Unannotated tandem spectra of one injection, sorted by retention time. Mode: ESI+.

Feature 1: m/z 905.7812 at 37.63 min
- 248.7941  131
- 340.8124  63
- 614.5783  83
- 871.0803  452
- 872.2604  115
- 885.0801  1000
- 886.2216  316
- 887.1974  93
- 903.3184  40

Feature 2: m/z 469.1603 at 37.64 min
- 249.1382  81
- 338.1754  125
- 384.0526  1000
- 385.0810  188
- 450.2144  45
- 451.0186  133

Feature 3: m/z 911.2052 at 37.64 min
- 362.9266  477
- 636.9915  1000
- 638.0306  241

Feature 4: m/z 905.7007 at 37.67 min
- 248.8608  141
- 250.8674  48
- 341.0046  46
- 870.4753  47
- 871.2957  394
- 872.3649  84
- 885.2441  1000
- 886.2147  316
- 887.1747  66

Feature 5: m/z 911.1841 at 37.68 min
- 362.9407  496
- 637.0189  1000
- 638.0724  222

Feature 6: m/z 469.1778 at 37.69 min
- 249.0399  107
- 338.2461  85
- 384.0312  1000
- 384.9868  134
- 432.9848  41
- 450.7897  88

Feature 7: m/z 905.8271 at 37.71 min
- 248.9796  180
- 250.9453  40
- 340.9410  105
- 614.9050  50
- 871.2285  414
- 872.2646  108
- 885.2239  1000
- 886.2426  260
- 887.1564  80
- 903.3474  86

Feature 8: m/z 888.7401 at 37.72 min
- 248.9793  223
- 322.9214  104
- 337.0509  126
- 340.8608  1000
- 368.0043  119
- 406.1915  272
- 493.2714  157
- 505.0349  157
- 547.0141  98
- 549.4949  729
- 589.4092  231
- 613.4333  115
- 624.9592  123
- 641.3378  244
- 787.3831  190
- 802.6531  158
- 855.3517  123
- 869.2112  187
- 870.6802  247
- 871.3732  345
- 872.1506  119
- 886.2547  129

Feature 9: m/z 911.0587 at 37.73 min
- 362.9106  477
- 637.0822  1000
- 638.0137  232

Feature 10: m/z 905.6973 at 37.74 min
- 248.9986  139
- 249.8954  56
- 250.9969  47
- 340.8286  55
- 614.8094  46
- 871.1744  403
- 872.2322  102
- 885.1531  1000
- 886.2234  248
- 887.2715  68
- 888.3719  50

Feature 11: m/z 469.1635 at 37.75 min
- 249.0029  81
- 338.2001  68
- 384.0708  1000
- 385.1728  148
- 451.0711  103

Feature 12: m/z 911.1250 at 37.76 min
- 362.8623  489
- 637.0693  1000
- 637.9975  225

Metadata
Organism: Natranaeroarchaeum aerophilus
Mass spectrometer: LTQ XL
Study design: Intact polar lipids of halo(alkali)philic archaea from hypersaline lakes were profiled, one run per strain. The design is a survey of lipid composition across species, with no experimental treatment.
Material: archaeal biomass lipid extract
Setting: hypersaline lake isolate
Dataset: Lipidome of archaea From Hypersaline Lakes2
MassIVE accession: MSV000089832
